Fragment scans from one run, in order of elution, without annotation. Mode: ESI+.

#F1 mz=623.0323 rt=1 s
245.9352,5%
287.9477,5%
291.9357,5%
331.9527,9%
351.9599,9%
393.9701,18%
395.9682,5%
413.9736,11%
415.9740,9%
455.9875,11%
457.9790,5%
475.9922,18%
477.9874,29%
540.0060,95%
541.0068,10%
558.0161,33%
559.0169,6%
623.0328,100%

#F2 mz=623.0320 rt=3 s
290.9306,4%
291.9416,4%
329.9539,3%
331.9554,7%
373.9658,4%
393.9704,15%
413.9784,7%
415.9707,11%
455.9869,11%
457.9885,6%
475.9928,16%
477.9897,25%
478.9985,4%
540.0044,69%
541.0078,8%
558.0142,23%
559.0191,4%
623.0308,100%

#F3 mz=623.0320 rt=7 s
289.9430,8%
290.9277,5%
331.9528,11%
351.9656,8%
393.9698,17%
395.9647,5%
413.9771,11%
415.9724,11%
455.9878,18%
457.9940,6%
475.9944,18%
477.9883,43%
478.9885,4%
540.0071,98%
541.0086,13%
558.0179,29%
623.0314,100%

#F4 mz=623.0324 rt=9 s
269.9372,4%
289.9424,5%
331.9480,6%
333.9458,4%
349.9630,4%
351.9572,5%
393.9700,13%
413.9771,12%
415.9727,9%
455.9894,13%
457.9819,6%
475.9980,12%
477.9889,28%
478.9833,4%
540.0073,74%
541.0074,12%
558.0164,26%
623.0316,100%

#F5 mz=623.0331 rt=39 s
125.9912,6%
267.9403,6%
289.9433,8%
329.9546,6%
331.9512,7%
351.9569,5%
353.9560,5%
393.9690,24%
413.9751,9%
415.9740,18%
455.9854,20%
457.9854,5%
475.9930,19%
477.9915,27%
540.0059,87%
541.0059,7%
558.0191,31%
623.0327,100%

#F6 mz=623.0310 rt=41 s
287.9453,4%
289.9442,5%
311.9490,5%
329.9587,4%
331.9520,9%
351.9596,8%
393.9670,14%
413.9767,7%
415.9732,12%
455.9850,12%
475.9921,15%
477.9869,27%
478.9749,4%
540.0048,80%
541.0052,9%
558.0167,22%
623.0332,100%

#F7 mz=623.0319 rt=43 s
274.9239,4%
331.9538,9%
351.9583,7%
371.9651,4%
391.9793,5%
393.9705,17%
413.9720,12%
415.9715,14%
455.9851,12%
457.9813,8%
475.9935,16%
477.9913,37%
540.0043,79%
541.0036,6%
558.0159,28%
559.0168,4%
623.0321,100%

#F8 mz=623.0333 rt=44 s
274.9373,5%
331.9509,15%
351.9600,10%
353.9576,5%
393.9699,10%
413.9754,11%
415.9688,9%
455.9863,15%
457.9840,7%
475.9940,21%
477.9878,33%
540.0055,95%
541.0103,9%
558.0164,32%
623.0318,100%

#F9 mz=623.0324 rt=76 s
289.9457,4%
329.9614,5%
331.9551,4%
333.9500,4%
351.9577,6%
393.9694,16%
413.9752,5%
415.9718,10%
455.9879,10%
457.9845,5%
475.9929,13%
477.9893,29%
540.0053,83%
541.0093,8%
558.0184,21%
623.0316,100%

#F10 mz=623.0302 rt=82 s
291.9381,5%
331.9529,8%
351.9591,9%
353.9542,5%
393.9710,13%
413.9729,8%
415.9707,9%
455.9838,13%
457.9816,4%
475.9926,11%
476.9816,4%
477.9874,28%
478.9862,3%
540.0049,75%
541.0117,10%
558.0195,21%
623.0328,100%

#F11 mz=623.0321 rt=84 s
269.9308,4%
329.9553,4%
331.9538,6%
351.9561,8%
353.9545,5%
393.9719,13%
413.9761,9%
415.9748,12%
455.9857,13%
457.9893,4%
475.9924,13%
477.9902,23%
478.9799,4%
540.0052,91%
541.0061,6%
558.0151,24%
623.0341,100%

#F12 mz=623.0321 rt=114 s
269.9319,5%
287.9473,4%
290.9258,4%
331.9518,6%
333.9467,4%
351.9611,4%
391.9735,5%
393.9696,18%
413.9769,11%
415.9735,8%
455.9856,14%
475.9913,20%
477.9887,35%
540.0074,81%
541.0098,11%
558.0185,24%
623.0318,100%

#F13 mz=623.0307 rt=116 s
289.9428,8%
290.9246,5%
329.9623,6%
331.9539,6%
351.9607,6%
393.9696,17%
413.9770,14%
415.9761,12%
455.9889,16%
457.9799,6%
475.9904,21%
477.9888,35%
478.9830,6%
540.0055,84%
541.0105,10%
558.0130,21%
602.0172,5%
623.0340,100%

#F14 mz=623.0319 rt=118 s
331.9540,10%
333.9483,5%
351.9610,8%
393.9694,19%
413.9751,12%
415.9710,10%
455.9868,17%
457.9814,4%
475.9937,25%
477.9900,37%
540.0059,100%
541.0081,8%
558.0141,30%
559.0219,4%
623.0322,100%

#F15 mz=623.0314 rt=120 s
247.9337,4%
287.9520,5%
289.9430,7%
331.9565,5%
351.9609,7%
393.9701,16%
413.9761,7%
415.9713,8%
455.9882,12%
457.9859,4%
475.9934,20%
477.9879,30%
540.0054,72%
541.0128,7%
558.0150,25%
602.0279,4%
623.0315,100%

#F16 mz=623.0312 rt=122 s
269.9358,5%
289.9428,5%
331.9549,6%
371.9637,6%
373.9643,5%
393.9695,16%
413.9769,10%
414.9711,4%
415.9717,6%
455.9882,14%
457.9839,5%
475.9908,18%
477.9885,24%
540.0049,70%
541.0079,8%
558.0138,24%
559.0209,5%
623.0334,100%

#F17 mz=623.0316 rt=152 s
289.9446,10%
331.9531,12%
333.9487,4%
351.9578,8%
393.9676,17%
395.9648,5%
413.9790,10%
415.9737,9%
455.9873,20%
457.9839,9%
475.9952,21%
477.9884,34%
478.9948,6%
494.0089,6%
540.0057,100%
541.0069,16%
558.0189,33%
623.0316,98%

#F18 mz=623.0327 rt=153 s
274.9359,5%
287.9482,4%
289.9436,4%
331.9540,8%
349.9686,5%
351.9600,11%
393.9669,19%
411.9839,4%
413.9793,11%
415.9715,11%
455.9862,11%
457.9936,6%
475.9977,17%
477.9908,40%
540.0045,88%
541.0075,15%
558.0165,27%
623.0333,100%

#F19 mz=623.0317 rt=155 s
269.9392,5%
289.9422,6%
331.9565,7%
333.9475,6%
351.9576,8%
373.9654,6%
393.9692,23%
413.9745,14%
415.9678,10%
455.9851,19%
457.9880,4%
475.9906,16%
477.9890,36%
478.9850,5%
540.0084,99%
541.0057,16%
558.0198,33%
623.0319,100%

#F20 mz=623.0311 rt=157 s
125.9900,5%
331.9509,6%
351.9594,6%
352.9388,4%
371.9635,4%
393.9695,24%
394.9676,4%
413.9767,13%
415.9781,13%
455.9898,14%
475.9926,16%
476.9975,5%
477.9902,27%
540.0059,80%
541.0122,11%
558.0182,22%
623.0313,100%

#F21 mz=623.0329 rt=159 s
289.9419,8%
290.9298,5%
331.9548,10%
333.9484,4%
351.9629,7%
353.9581,7%
393.9715,16%
395.9707,7%
413.9818,12%
415.9753,12%
455.9881,19%
457.9799,6%
475.9949,15%
477.9903,29%
540.0056,90%
541.0029,11%
558.0159,32%
623.0323,100%

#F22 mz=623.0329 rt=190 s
251.1232,6%
290.9301,9%
309.1666,6%
331.9573,11%
371.9640,5%
393.9716,14%
413.9760,17%
414.9694,5%
415.9705,8%
455.9886,16%
457.9789,5%
475.9888,15%
477.9866,26%
540.0052,100%
541.0099,7%
558.0147,25%
559.0164,5%
623.0301,99%

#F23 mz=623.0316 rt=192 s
245.9413,4%
269.9358,6%
289.9416,5%
323.1438,4%
331.9554,10%
351.9639,7%
393.9729,18%
413.9803,12%
415.9761,12%
455.9856,16%
457.9811,4%
475.9897,22%
477.9872,34%
478.9962,4%
540.0068,97%
541.0012,8%
558.0182,22%
623.0309,100%

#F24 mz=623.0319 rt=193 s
289.9439,5%
329.9571,4%
331.9529,5%
351.9593,8%
353.1536,6%
353.9584,5%
393.9681,16%
413.9752,7%
415.9724,9%
455.9907,12%
475.9924,19%
477.9874,31%
478.9950,5%
494.0019,4%
540.0068,79%
541.0112,6%
558.0153,22%
623.0331,100%

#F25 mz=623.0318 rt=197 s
269.9327,5%
287.9459,4%
329.9572,5%
331.9524,10%
349.9706,4%
351.9607,4%
393.9677,16%
395.9623,5%
413.9764,10%
415.9712,13%
455.9826,14%
475.9962,13%
477.9895,20%
478.9818,5%
540.0046,83%
541.0108,10%
558.0173,33%
623.0333,100%

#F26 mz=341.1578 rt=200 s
146.0230,4%
147.0539,3%
173.0689,3%
185.0700,2%
186.0686,4%
209.0786,2%
213.1021,4%
214.0616,5%
215.1171,22%
241.0845,3%
242.1268,3%
255.1470,10%
270.0878,9%
281.1290,2%
284.1392,5%
298.1543,100%
299.1601,12%
326.1513,21%

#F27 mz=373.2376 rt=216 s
96.0685,8%
97.0712,2%
109.0645,3%
111.0422,2%
111.0912,100%
112.0952,9%
118.0632,3%
123.0394,3%
130.0643,14%
155.1067,2%
169.0829,3%
173.1073,2%
183.0951,2%
191.0022,2%
211.1243,2%
242.1660,25%
243.1687,5%
373.2382,6%

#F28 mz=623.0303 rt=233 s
123.0428,8%
125.9937,4%
289.9422,7%
331.9543,12%
333.9473,5%
351.9606,5%
353.9518,5%
393.9709,17%
394.9663,4%
413.9782,9%
415.9732,9%
455.9874,15%
457.9842,8%
475.9931,13%
477.9901,28%
540.0038,72%
558.0151,23%
623.0325,100%

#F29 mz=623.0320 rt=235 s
97.0648,5%
123.0392,7%
307.1538,5%
331.9562,7%
351.9573,10%
353.9588,5%
393.9718,17%
413.9776,11%
415.9768,9%
455.9871,17%
457.9877,5%
475.9931,15%
477.9850,29%
540.0063,87%
541.0093,9%
558.0139,27%
559.0173,5%
623.0320,100%

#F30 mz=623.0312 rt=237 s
181.0827,8%
197.0803,7%
209.0767,6%
251.1236,5%
255.1209,6%
289.9409,8%
311.9468,6%
373.9660,7%
393.9724,9%
413.9755,18%
415.9678,10%
455.9865,10%
475.9930,16%
477.9884,31%
540.0062,100%
540.9993,9%
558.0133,29%
623.0314,100%

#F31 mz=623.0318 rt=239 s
123.0404,9%
181.0831,6%
209.0794,6%
279.1244,7%
329.9598,8%
331.9525,13%
351.9635,9%
393.9724,25%
413.9778,14%
415.9708,9%
455.9879,17%
457.9890,9%
475.9938,19%
477.9851,37%
540.0056,86%
540.9974,9%
558.0142,16%
623.0320,100%

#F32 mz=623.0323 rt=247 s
123.0787,7%
197.0759,5%
209.0785,6%
325.1661,6%
331.9500,8%
351.9582,5%
393.9680,16%
413.9777,9%
415.9663,7%
455.9888,21%
457.9798,7%
475.9952,18%
477.9865,29%
540.0052,87%
540.9991,12%
558.0167,29%
559.0184,5%
623.0320,100%

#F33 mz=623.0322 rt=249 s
267.1216,6%
269.9383,6%
323.1450,6%
331.9486,7%
337.1602,6%
351.1749,5%
351.9621,4%
393.9712,10%
413.9755,9%
415.9732,8%
455.9854,15%
475.9977,10%
477.9917,24%
478.9831,5%
540.0045,76%
541.0043,7%
558.0187,21%
623.0312,100%

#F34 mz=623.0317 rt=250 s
123.0422,11%
137.0578,6%
151.0739,5%
193.0849,5%
197.0791,10%
351.9579,6%
393.9727,13%
413.9769,8%
415.9745,14%
455.9879,12%
457.9820,6%
475.9953,13%
477.9911,32%
540.0065,91%
541.0103,8%
558.0182,23%
559.0176,6%
623.0315,100%

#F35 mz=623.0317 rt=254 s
113.0611,5%
181.0836,5%
191.0694,5%
209.0765,6%
287.9464,5%
289.9445,5%
323.1489,5%
393.9732,17%
413.9804,8%
415.9711,12%
455.9862,8%
457.9851,6%
475.9930,19%
477.9906,18%
540.0080,74%
541.0097,6%
558.0203,12%
623.0320,100%

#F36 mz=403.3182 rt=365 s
97.0643,9%
101.0563,8%
113.0590,8%
121.0636,7%
123.0413,11%
123.0794,7%
137.0546,7%
149.0937,6%
171.1151,6%
183.0641,7%
197.0771,15%
255.1208,7%
271.1166,7%
329.1566,5%
347.1821,8%
347.2669,6%
401.3006,10%
403.3182,100%

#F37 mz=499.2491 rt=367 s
109.1001,31%
123.0412,79%
123.0813,45%
137.0568,65%
164.0790,29%
177.0881,31%
179.1063,33%
181.0833,100%
193.0842,33%
195.0971,40%
209.0761,38%
211.0930,33%
237.1074,56%
251.1235,57%
253.1403,33%
255.1196,35%
267.1182,44%
283.1170,32%

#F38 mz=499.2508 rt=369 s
109.1004,30%
121.0631,37%
121.1030,37%
123.0413,77%
137.0587,50%
137.0949,37%
179.1066,32%
181.0825,91%
183.0639,36%
197.0806,40%
221.1166,30%
223.0936,52%
237.1105,93%
251.1232,36%
255.1202,100%
295.1511,40%
351.1852,33%
497.2743,40%

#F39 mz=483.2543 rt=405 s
121.0620,35%
123.0406,100%
137.0563,46%
163.0715,20%
164.0778,21%
177.0868,27%
179.0684,24%
181.0836,31%
193.0826,21%
209.0777,38%
223.0935,45%
235.1320,22%
237.1095,56%
253.1400,39%
277.1388,20%
293.1368,31%
295.1500,28%
481.2608,21%

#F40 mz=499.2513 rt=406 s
121.0625,26%
123.0406,100%
137.0575,35%
163.0681,21%
179.0647,24%
181.0826,96%
193.0833,24%
195.0984,42%
197.0782,26%
209.0761,29%
223.0934,28%
237.1115,53%
251.0902,22%
253.1068,26%
255.1212,45%
267.1173,28%
295.1514,44%
497.2701,33%

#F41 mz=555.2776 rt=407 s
123.0408,100%
137.0562,29%
179.0690,30%
181.0844,52%
195.0986,30%
197.0750,30%
209.0792,42%
221.1151,29%
223.0935,32%
237.1100,56%
239.1257,26%
251.1259,26%
255.1199,40%
267.1211,29%
293.1371,29%
295.1151,33%
295.1484,33%
311.1469,29%

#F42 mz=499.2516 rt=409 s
123.0406,100%
123.0815,33%
137.0573,42%
139.0748,29%
177.0883,26%
179.0676,27%
179.1052,32%
181.0835,92%
183.0619,27%
195.0985,71%
197.0820,28%
223.0948,40%
235.1329,33%
237.1098,47%
255.1188,52%
295.1540,34%
369.1870,29%
499.2478,29%

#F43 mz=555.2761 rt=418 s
123.0403,100%
137.0564,58%
179.0652,26%
181.0832,60%
193.0847,31%
195.1013,32%
197.0760,37%
209.0790,38%
223.0936,40%
235.1298,38%
237.1095,59%
251.1250,30%
255.1183,36%
267.1199,29%
281.1343,27%
295.1149,29%
295.1524,42%
329.1552,26%

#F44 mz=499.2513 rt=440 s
121.0616,26%
123.0415,100%
137.0556,39%
179.0677,30%
181.0820,81%
183.0622,30%
193.0855,30%
195.0985,44%
197.0773,41%
209.0779,46%
235.1306,27%
237.1093,61%
251.1248,35%
253.1405,22%
255.1169,57%
283.1123,25%
295.1520,31%
497.2653,33%

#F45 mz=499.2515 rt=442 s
123.0410,100%
137.0574,55%
179.0668,27%
181.0835,72%
183.0628,30%
193.0824,40%
195.0981,36%
197.0777,29%
209.0769,42%
211.0945,24%
235.1318,36%
237.1085,66%
255.1202,48%
295.1507,45%
309.1636,34%
369.1871,34%
497.2717,31%
499.2480,35%

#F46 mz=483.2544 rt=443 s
121.0614,34%
123.0407,100%
137.0564,38%
179.0670,49%
181.0839,49%
193.0815,48%
195.0984,48%
209.0759,33%
221.1140,23%
223.0941,51%
235.1300,36%
237.1084,45%
255.1214,31%
277.1445,23%
293.1329,27%
295.1519,35%
481.2441,37%
483.2552,36%

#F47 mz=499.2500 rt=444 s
123.0410,100%
179.0656,22%
181.0818,53%
183.0635,26%
193.0823,36%
195.0972,38%
197.0763,22%
209.0772,29%
223.0919,27%
235.1304,23%
237.1104,52%
251.1252,28%
253.1070,28%
255.1176,28%
293.1349,22%
295.1539,26%
369.1917,27%
499.2520,23%

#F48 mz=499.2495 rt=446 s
123.0412,100%
137.0554,55%
163.0733,25%
179.0679,20%
181.0815,75%
195.0986,39%
197.0782,32%
209.0753,28%
221.1147,25%
223.0948,37%
235.1277,32%
237.1078,49%
253.1064,20%
253.1421,20%
255.1208,45%
267.1190,29%
295.1516,27%
499.2484,30%

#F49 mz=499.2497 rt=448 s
123.0402,95%
137.0566,52%
179.0671,39%
179.1056,54%
181.0832,100%
193.0825,54%
195.0975,56%
197.0777,38%
209.0755,53%
211.0944,34%
221.1143,38%
223.0927,45%
237.1097,76%
251.1248,44%
255.1194,57%
295.1513,48%
369.1885,38%
497.2346,44%

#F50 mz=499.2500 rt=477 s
123.0409,100%
179.0668,24%
179.1039,22%
181.0826,55%
193.0815,23%
195.0969,36%
197.0764,22%
209.0766,27%
223.0954,23%
235.1276,21%
237.1087,43%
251.1242,25%
253.1027,27%
255.1195,25%
267.1219,21%
295.1491,22%
309.1650,21%
497.2711,21%

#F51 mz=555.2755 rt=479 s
121.0593,26%
123.0407,100%
137.0573,24%
163.0705,26%
179.0670,32%
181.0824,58%
193.0812,26%
195.0984,47%
197.0768,26%
209.0773,34%
223.0932,43%
235.1304,26%
237.1066,48%
251.1253,42%
253.1052,33%
267.1206,45%
309.1633,37%
351.1765,25%

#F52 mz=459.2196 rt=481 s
123.0406,42%
137.0559,18%
165.0519,8%
181.0814,25%
183.0631,15%
195.0982,11%
197.0764,21%
209.0759,8%
211.0944,9%
237.1078,12%
253.1403,10%
255.1215,32%
269.1382,11%
309.1686,8%
329.1577,13%
403.2845,9%
457.2386,10%
457.3492,100%

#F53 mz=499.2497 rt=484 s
121.0610,36%
123.0398,86%
137.0561,54%
179.1060,48%
181.0829,100%
183.0622,31%
193.0830,54%
195.0992,58%
197.0773,46%
221.1152,40%
223.0953,31%
235.1308,35%
237.1075,89%
251.1241,34%
255.1187,58%
295.1508,46%
309.1656,40%
369.1882,35%

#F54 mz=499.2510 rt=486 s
121.0626,41%
123.0408,100%
137.0554,49%
163.0726,23%
179.1041,31%
181.0826,88%
195.0973,39%
197.0786,38%
209.0789,54%
223.0952,29%
237.1098,37%
239.1210,23%
251.0903,24%
253.1033,26%
255.1182,59%
309.1679,39%
497.2702,34%
499.2529,31%

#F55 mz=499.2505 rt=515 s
121.0615,32%
123.0407,100%
137.0566,37%
177.0867,22%
179.0679,27%
179.1026,23%
181.0829,75%
193.0797,24%
195.0994,55%
197.0791,30%
209.0798,22%
223.0930,32%
235.1318,37%
237.1104,45%
251.1250,24%
255.1205,43%
295.1506,40%
369.1886,26%

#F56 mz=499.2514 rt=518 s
121.0624,37%
123.0409,100%
165.0519,37%
179.0683,44%
181.0831,64%
193.0825,35%
195.1001,59%
197.0801,44%
209.0796,48%
223.0947,37%
235.1303,46%
237.1087,63%
251.1274,45%
255.1210,69%
295.1540,44%
309.1660,39%
311.1486,51%
499.2554,36%

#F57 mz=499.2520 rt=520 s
123.0423,100%
137.0560,42%
179.0672,25%
179.1017,21%
181.0838,61%
183.0623,27%
195.1005,31%
197.0744,21%
209.0794,24%
223.0934,22%
237.1095,43%
251.1249,23%
255.1199,33%
267.1214,21%
295.1522,32%
309.1674,25%
369.1906,21%
497.2463,19%

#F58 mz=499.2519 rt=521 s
123.0406,100%
137.0572,67%
179.0685,45%
181.0827,92%
195.0959,60%
197.0793,44%
209.0768,46%
223.0925,64%
237.1076,71%
251.1242,33%
253.1065,31%
253.1425,39%
255.1195,45%
267.1196,34%
295.1521,52%
309.1693,46%
369.1925,44%
499.2546,43%

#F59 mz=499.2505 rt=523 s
123.0412,100%
137.0565,61%
165.0514,30%
181.0839,55%
193.0831,25%
195.0994,47%
197.0768,33%
209.0780,49%
223.0932,22%
237.1116,50%
239.1268,21%
253.1042,40%
253.1426,22%
255.1188,51%
295.1502,42%
325.1588,21%
369.1918,23%
499.2550,25%

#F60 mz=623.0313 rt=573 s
123.0794,5%
125.9892,6%
209.0754,5%
290.9272,7%
329.9585,5%
331.9541,6%
333.9470,5%
373.9637,5%
393.9730,20%
413.9753,7%
415.9738,6%
455.9865,12%
475.9910,18%
477.9880,27%
540.0093,65%
541.0118,8%
558.0161,23%
623.0311,100%

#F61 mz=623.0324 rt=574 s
99.0435,4%
181.0863,4%
269.9336,4%
295.1526,4%
309.1318,4%
351.9573,4%
373.9643,5%
393.9744,16%
413.9750,7%
415.9726,7%
455.9870,17%
457.9820,5%
475.9909,12%
477.9862,31%
540.0058,66%
541.0078,9%
558.0182,22%
623.0327,100%

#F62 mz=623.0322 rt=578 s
295.1482,6%
329.9543,7%
331.9522,9%
333.9474,5%
353.9545,4%
393.9681,12%
395.9698,7%
413.9802,10%
415.9731,10%
455.9828,14%
457.9838,7%
475.9948,15%
477.9875,39%
540.0059,84%
541.0092,14%
558.0191,24%
559.0236,5%
623.0328,100%

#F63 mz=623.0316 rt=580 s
269.9368,5%
287.9521,4%
289.9441,8%
291.9382,6%
331.9527,8%
351.9610,6%
371.9655,5%
393.9698,15%
394.9669,4%
413.9759,11%
415.9730,13%
455.9885,14%
475.9935,15%
477.9881,28%
540.0040,93%
541.0119,13%
558.0144,22%
623.0305,100%

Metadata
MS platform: impact HD
Run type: blank
Method: LC-MS/MS, Bruker impact HD
Dataset: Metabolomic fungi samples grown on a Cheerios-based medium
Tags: Metabolomic, fungi, Microbes, Cheerios
